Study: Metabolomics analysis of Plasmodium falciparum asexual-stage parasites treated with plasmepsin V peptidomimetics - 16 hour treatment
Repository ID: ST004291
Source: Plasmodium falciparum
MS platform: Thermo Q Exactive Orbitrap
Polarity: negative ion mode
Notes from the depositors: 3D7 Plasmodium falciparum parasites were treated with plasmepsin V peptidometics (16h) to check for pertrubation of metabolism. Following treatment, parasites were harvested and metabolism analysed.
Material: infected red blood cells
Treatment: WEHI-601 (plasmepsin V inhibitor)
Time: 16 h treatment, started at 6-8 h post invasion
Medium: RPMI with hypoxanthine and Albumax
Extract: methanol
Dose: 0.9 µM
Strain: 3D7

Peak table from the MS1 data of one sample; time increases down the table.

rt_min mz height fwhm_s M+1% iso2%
7.65 170.046 1.5e5 3 - -
7.65 597.389 1.5e5 4 - -
7.67 389.135 1.5e5 8 - -
7.67 349.985 1.0e5 5 - -
7.67 187.109 8.8e4 5 - -
7.69 115.001 1.6e5 16 - -
7.69 188.922 1.5e5 21 - -
7.69 461.394 1.0e5 3 - -
7.69 521.921 9.1e4 4 - -
7.69 1040.046 8.4e4 3 95 -
7.69 288.156 7.1e4 4 - -
7.69 515.681 6.6e4 3 - -
7.72 874.678 6.5e4 10 - -
7.72 158.991 6.3e4 11 - -
7.73 194.064 9.2e4 7 - -
7.73 325.904 5.3e4 8 - -
7.75 122.978 8.4e4 8 - -
7.75 100.974 6.3e4 7 - -
7.75 451.304 5.5e4 9 - -
7.76 1003.670 9.5e4 6 - -
7.76 833.747 8.9e4 6 - -
7.78 526.832 1.9e5 124 - -
7.78 296.908 1.6e5 41 - -
7.78 402.872 1.4e5 88 - -
7.78 876.692 1.0e5 22 - -
7.78 228.908 1.0e5 10 - -
7.78 188.968 9.9e4 13 - -
7.78 822.754 8.6e4 19 - -
7.78 188.906 8.4e4 11 - -
7.78 122.983 6.9e4 9 - -
7.78 614.802 6.9e4 8 - -
7.78 188.916 5.9e4 9 - -
7.78 966.015 5.6e4 5 - -
7.78 334.918 5.3e4 22 - -
7.80 188.954 1.2e5 44 - -
7.80 160.025 7.5e4 9 - -
7.80 719.766 7.4e4 9 - -
7.80 228.888 6.2e4 8 - -
7.80 792.245 5.7e4 10 - -
7.80 825.227 5.5e4 9 - -
7.80 548.826 5.3e4 9 - -
7.81 950.692 1.6e5 96 - -
7.81 873.673 1.4e5 28 - -
7.81 760.756 1.1e5 9 - -
7.81 469.140 1.1e5 11 - -
7.81 758.777 9.8e4 9 - -
7.81 847.659 5.9e4 10 - -
7.83 188.925 1.2e5 15 - -
7.83 838.062 1.0e5 8 - -
7.83 716.790 8.3e4 11 - -
7.83 273.925 6.7e4 5 - -
7.83 817.401 6.1e4 8 - -
7.84 441.864 1.1e5 64 - -
7.84 442.864 9.9e4 21 - -
7.84 826.732 9.2e4 10 - -
7.84 100.993 6.5e4 9 - -
7.86 335.900 2.8e5 101 - -
7.86 133.992 9.4e4 6 - -
7.86 580.817 6.7e4 5 - -
7.86 738.114 6.5e4 10 - -
7.87 91.639 7.4e4 18 - -
7.87 754.420 6.2e4 25 - -
7.87 898.210 4.8e4 5 - -
7.89 462.869 2.1e5 90 - -
7.89 873.381 1.2e5 10 - -
7.89 308.126 1.1e5 21 - -
7.89 705.800 9.9e4 6 - -
7.89 168.962 9.3e4 10 - -
7.89 150.056 7.4e4 9 - -
7.89 772.248 6.0e4 14 - -
7.91 580.315 9.2e4 7 - -
7.91 233.060 8.6e4 16 - -
7.91 122.958 7.5e4 5 - -
7.91 188.963 7.4e4 10 - -
7.91 524.868 5.2e4 17 - -
7.91 168.050 4.9e4 14 - -
7.92 336.898 2.3e5 76 - -
7.92 188.910 1.3e5 8 - -
7.92 100.974 9.5e4 6 - -
7.92 122.953 9.3e4 5 - -
7.92 122.985 8.2e4 6 - -
7.92 228.976 7.7e4 5 - -
7.92 789.784 6.5e4 9 - -
7.92 1071.977 5.7e4 8 - -
7.92 112.986 5.7e4 13 - -
7.94 228.894 8.8e4 9 - -
7.94 686.782 8.3e4 9 - -
7.94 100.002 6.4e4 11 - -
7.95 614.801 7.6e4 9 - -
7.95 772.747 6.0e4 11 - -
7.97 401.370 2.2e5 124 - -
7.97 601.806 1.8e5 39 - -
7.97 666.281 1.1e5 10 - -
7.97 652.791 9.3e4 4 - -
7.97 864.726 9.3e4 8 - -
7.99 610.826 1.3e5 13 - -
7.99 122.976 8.4e4 8 - -
7.99 298.190 8.1e4 9 - -
7.99 217.119 7.1e4 10 - -
7.99 420.877 5.9e4 19 - -
8.00 453.850 2.1e5 114 - -
8.00 169.098 1.4e5 127 - -
8.00 515.851 1.1e5 12 - -
8.00 560.818 6.7e4 6 - -
8.00 204.913 5.1e4 13 - -
8.02 970.690 1.3e5 94 - -
8.02 507.836 1.2e5 50 - -
8.02 741.504 1.0e5 9 - -
8.02 984.177 7.5e4 9 - -
8.02 185.112 7.4e4 5 - -
8.02 238.109 5.6e4 4 - -
8.03 557.842 9.0e4 6 - -
8.03 91.638 8.0e4 8 - -
8.03 1001.335 7.3e4 13 - -
8.03 727.781 6.9e4 8 - -
8.03 294.938 5.6e4 9 - -
8.03 144.987 4.8e4 9 - -
8.05 188.957 1.5e5 113 - -
8.05 674.799 1.3e5 66 - -
8.05 873.381 1.0e5 8 - -
8.05 303.909 9.5e4 11 - -
8.05 188.916 8.7e4 20 - -
8.05 314.918 6.9e4 82 - -
8.05 236.105 5.2e4 11 - -
8.06 613.801 1.6e5 100 - -
8.06 537.833 1.3e5 26 - -
8.06 295.406 1.2e5 21 - -
8.06 381.204 9.5e4 8 - -
8.06 739.263 9.0e4 16 - -
8.06 1037.659 7.4e4 5 - -
8.06 648.120 6.3e4 18 - -
8.08 207.954 2.2e5 123 - -
8.08 122.977 9.5e4 18 - -
8.08 228.901 5.6e4 15 - -
8.08 193.124 5.5e4 9 - -
8.10 313.918 1.3e5 103 - -
8.10 115.040 1.2e5 14 - -
8.10 966.014 1.0e5 10 - -
8.10 652.817 7.5e4 6 - -
8.10 182.046 5.4e4 17 - -
8.11 314.900 2.7e5 113 - -
8.11 188.967 1.1e5 8 - -
8.11 473.859 1.1e5 9 - -
8.11 199.170 9.3e4 8 - -
8.11 228.889 8.3e4 4 - -
8.11 228.969 7.9e4 9 - -
8.11 710.118 7.8e4 15 - -
8.11 769.774 7.7e4 6 - -
8.11 792.246 7.4e4 8 - -
8.11 1049.986 5.4e4 8 - -
8.11 212.075 5.3e4 24 - -
8.13 663.807 1.1e5 6 - -
8.13 895.369 1.0e5 18 - -
8.13 738.114 7.0e4 14 - -
8.14 560.317 1.2e5 13 - -
8.14 1003.671 9.7e4 24 - -
8.14 747.790 9.4e4 15 - -
8.14 515.850 9.3e4 8 - -
8.14 686.282 8.8e4 16 - -
8.16 100.978 8.2e4 17 - -
8.16 845.230 6.4e4 21 - -
8.16 792.746 6.2e4 16 - -
8.18 780.762 1.1e5 10 - -
8.18 1116.642 7.4e4 12 - -
8.18 171.139 7.1e4 9 - -
8.18 256.236 7.0e4 22 - -
8.18 485.854 6.0e4 28 - -
8.19 568.833 1.9e5 52 - -
8.19 348.888 1.6e5 89 - -
8.21 736.799 8.0e4 18 - -
8.21 1056.654 6.4e4 15 - -
8.21 193.050 5.4e4 9 - -
8.22 284.268 8.0e4 9 - -
8.22 702.793 7.9e4 6 - -
8.22 1015.676 5.8e4 9 - -
8.24 245.130 2.7e5 12 - -
8.24 167.961 1.4e5 105 - -
8.24 898.210 7.5e4 12 - -
8.24 351.094 5.6e4 14 - -
8.25 246.943 2.8e5 110 - -
8.25 226.049 1.6e5 14 - -
8.25 270.038 1.3e5 14 - -
8.25 495.842 9.3e4 9 - -
8.25 332.013 9.0e4 9 - -
8.25 719.765 9.0e4 33 - -
8.25 141.982 7.0e4 5 - -
8.25 397.985 6.3e4 9 - -
8.25 641.826 6.2e4 7 - -
8.25 524.869 6.0e4 16 - -
8.27 758.780 1.1e5 11 - -
8.27 188.973 8.8e4 9 - -
8.27 847.660 4.9e4 13 - -
8.29 102.990 1.0e5 45 - -
8.29 437.978 5.7e4 6 - -
8.29 142.982 5.7e4 7 - -
8.30 310.031 1.1e5 10 - -
8.30 944.023 1.0e5 8 - -
8.32 666.282 1.0e5 23 61 -
8.32 228.894 8.6e4 16 - -
8.32 188.963 6.4e4 11 - -
8.32 992.690 6.1e4 9 - -
8.33 208.954 1.5e5 112 - -
8.33 186.972 1.3e5 44 - -
8.33 643.798 1.2e5 10 - -
8.33 866.720 1.0e5 29 - -
8.33 878.212 8.5e4 6 - -
8.33 939.705 5.8e4 11 - -
8.33 919.701 5.3e4 10 - -
8.35 178.051 2.3e5 15 - -
8.35 188.906 1.1e5 13 - -
8.35 966.014 9.3e4 8 - -
8.35 727.782 9.1e4 9 - -
8.35 979.346 7.1e4 10 - -
8.35 379.889 5.3e4 27 - -
8.37 983.675 2.0e5 63 - -
8.37 730.786 9.0e4 14 - -
8.37 377.983 7.2e4 19 - -
8.37 1049.988 6.6e4 8 - -
8.37 298.190 6.3e4 7 - -
8.37 163.964 6.0e4 17 - -
8.37 281.249 5.3e4 12 - -
8.38 122.984 9.5e4 10 - -
8.38 719.264 9.2e4 19 - -
8.38 100.998 8.5e4 9 - -
8.38 91.639 7.2e4 20 - -
8.38 504.860 5.1e4 31 - -
8.38 1085.311 4.6e4 10 - -
8.40 738.114 8.1e4 4 - -
8.40 838.394 6.7e4 8 - -
8.40 845.229 6.5e4 9 - -
8.40 119.050 6.4e4 20 - -
8.41 105.936 1.0e5 7 - -
8.41 557.842 8.9e4 18 - -
8.41 719.097 6.3e4 6 - -
8.41 668.428 5.1e4 11 - -
8.43 230.936 2.4e5 99 - -
8.43 836.751 4.9e4 9 - -
8.44 125.900 1.2e5 28 - -
8.44 1001.333 9.0e4 7 - -
8.44 746.756 6.1e4 22 - -
8.46 716.789 8.0e4 20 - -
8.46 122.958 8.0e4 15 - -
8.46 188.963 7.3e4 8 - -
8.46 1037.658 4.8e4 16 - -
8.48 368.384 2.0e5 125 - -
8.48 817.400 8.2e4 6 - -
8.48 855.727 7.8e4 5 - -
8.48 91.639 7.1e4 13 - -
8.48 96.970 6.0e4 10 - -
8.48 164.964 5.5e4 23 - -
8.48 754.421 5.2e4 13 - -
8.48 417.976 5.0e4 10 - -
8.49 860.050 1.3e5 10 - -
8.49 749.764 1.1e5 35 - -
8.49 515.851 1.1e5 13 - -
8.49 739.763 8.2e4 12 - -
8.49 878.712 5.9e4 10 - -
8.49 683.773 5.5e4 14 - -
8.49 1015.680 5.4e4 22 - -
8.49 825.061 5.0e4 18 - -
8.51 122.977 6.2e4 5 - -
8.51 984.175 5.8e4 12 - -
8.52 931.695 1.1e5 58 - -
8.52 928.720 7.5e4 23 - -
8.52 939.705 7.3e4 5 - -
8.52 966.014 6.4e4 6 - -
8.52 185.082 6.2e4 12 - -
8.52 325.904 5.8e4 9 - -
8.54 100.975 1.1e5 11 - -
8.54 1071.976 8.7e4 10 - -
8.54 842.765 6.6e4 18 - -
8.54 134.047 5.6e4 9 - -
8.56 101.989 1.4e5 121 - -
8.56 188.917 8.7e4 14 - -
8.56 661.451 6.6e4 5 - -
8.56 306.077 5.8e4 9 - -
8.56 103.413 4.7e4 58 - -
8.57 100.996 6.8e4 10 - -
8.57 1085.311 6.7e4 8 - -
8.57 228.901 6.1e4 5 - -
8.57 789.738 5.7e4 10 - -
8.57 227.167 5.6e4 14 - -
8.59 895.370 1.2e5 6 - -
8.59 747.789 9.7e4 10 - -
8.59 825.229 9.5e4 9 - -
8.59 141.982 9.1e4 17 - -
8.59 813.736 8.4e4 10 - -
8.59 686.782 6.3e4 10 - -
8.60 122.982 9.3e4 9 - -
8.60 228.969 8.9e4 9 - -
8.62 431.869 1.7e5 121 - -
8.62 188.922 1.5e5 82 - -
8.62 838.060 1.3e5 9 - -
8.62 249.055 1.0e5 11 - -
8.62 228.908 1.0e5 13 - -
8.62 741.504 9.9e4 17 - -
8.62 100.979 8.8e4 22 - -
8.62 724.774 5.9e4 12 - -
8.62 783.464 5.0e4 18 - -
8.63 122.954 1.2e5 6 - -
8.63 188.973 1.1e5 8 - -
8.63 221.155 5.4e4 24 - -
8.65 389.877 2.7e5 119 - -
8.65 780.761 1.1e5 5 - -
8.65 864.731 8.2e4 7 - -
8.65 122.984 7.9e4 11 - -
8.65 1056.653 6.7e4 10 - -
8.65 782.080 4.6e4 8 - -
8.67 877.710 2.5e5 111 - -
8.67 754.085 2.0e5 39 - -
8.67 860.050 1.2e5 45 - -
8.67 168.962 7.4e4 8 - -
8.67 91.638 6.7e4 5 - -
8.67 560.818 6.5e4 7 - -
8.68 802.743 2.4e5 113 - -
8.68 1142.618 8.9e4 10 - -
8.68 754.420 6.3e4 13 - -
8.68 344.183 6.1e4 4 - -
8.68 738.111 6.1e4 6 - -
8.68 580.815 5.5e4 12 - -
8.70 654.789 2.3e5 120 - -
8.70 590.815 1.9e5 127 - -
8.70 495.293 8.6e4 6 - -
8.70 811.763 6.5e4 16 - -
8.70 951.194 5.6e4 9 - -
8.71 91.639 7.1e4 6 - -
8.71 235.170 5.1e4 23 - -
8.73 707.772 1.3e5 11 - -
8.73 188.954 1.2e5 22 - -
8.73 339.200 5.5e4 9 - -
8.73 122.000 5.5e4 9 - -
8.75 599.834 7.0e4 13 - -
8.76 537.832 1.2e5 22 - -
8.76 474.314 9.7e4 15 - -
8.76 162.967 6.2e4 9 - -
8.76 767.747 5.7e4 10 - -
8.76 379.889 5.1e4 11 - -
8.78 188.911 1.5e5 6 - -
8.78 122.953 1.2e5 5 - -
8.78 228.893 1.1e5 5 - -
8.78 100.973 1.1e5 4 - -
8.78 188.963 8.4e4 5 - -
8.78 1089.637 7.9e4 11 - -
8.78 122.980 6.0e4 5 - -
8.79 100.975 1.2e5 7 - -
8.79 633.297 7.2e4 21 - -
8.79 1037.158 6.1e4 11 - -
8.79 184.940 6.1e4 6 - -
8.79 144.956 5.6e4 7 - -
8.79 206.918 4.9e4 6 - -
8.81 228.975 8.0e4 9 - -
8.81 239.140 6.8e4 8 - -
8.81 845.731 6.3e4 7 - -
8.83 822.754 9.2e4 13 - -
8.83 772.248 8.4e4 5 - -
8.83 739.762 7.6e4 6 - -
8.84 767.417 1.5e5 40 - -
8.84 100.998 1.1e5 8 - -
8.84 122.985 1.1e5 8 - -
8.84 758.777 8.8e4 13 - -
8.84 694.809 8.3e4 15 - -
8.84 188.904 7.0e4 14 - -
8.84 100.993 6.0e4 14 - -
8.84 122.949 5.1e4 9 - -
8.84 642.178 5.1e4 16 - -
8.87 897.709 2.1e5 118 - -
8.87 146.980 9.5e4 100 - -
8.87 736.799 8.0e4 14 - -
8.87 789.786 5.5e4 14 - -
8.89 686.280 1.0e5 9 87 -
8.89 710.119 6.7e4 8 - -
8.89 732.432 5.8e4 9 - -
8.91 381.107 1.3e5 12 - -
8.91 145.979 1.2e5 129 - -
8.91 966.013 6.7e4 10 - -
8.91 800.774 6.7e4 15 - -
8.91 906.737 6.0e4 13 - -
8.91 633.798 5.9e4 11 - -
8.92 124.972 1.4e5 46 - -
8.92 873.382 1.1e5 14 - -
8.92 705.800 9.8e4 17 - -
8.92 939.704 7.9e4 10 - -
8.92 1142.620 7.6e4 7 - -
8.92 972.683 6.3e4 15 - -
8.92 676.138 4.8e4 12 - -
8.94 116.929 2.1e5 159 - -
8.94 312.011 1.1e5 108 - -
8.94 648.119 8.8e4 10 - -
8.95 621.817 1.5e5 77 - -
8.95 663.808 1.2e5 11 - -
8.95 716.791 8.0e4 18 - -
8.95 792.245 7.6e4 16 - -
8.95 122.977 6.9e4 6 - -
8.95 91.639 6.8e4 15 - -
8.95 661.452 6.3e4 8 - -
8.95 898.210 5.3e4 7 - -
8.95 825.061 5.1e4 16 - -
8.95 560.817 4.9e4 19 - -
8.95 171.066 4.6e4 9 - -
8.97 188.917 6.3e4 15 - -
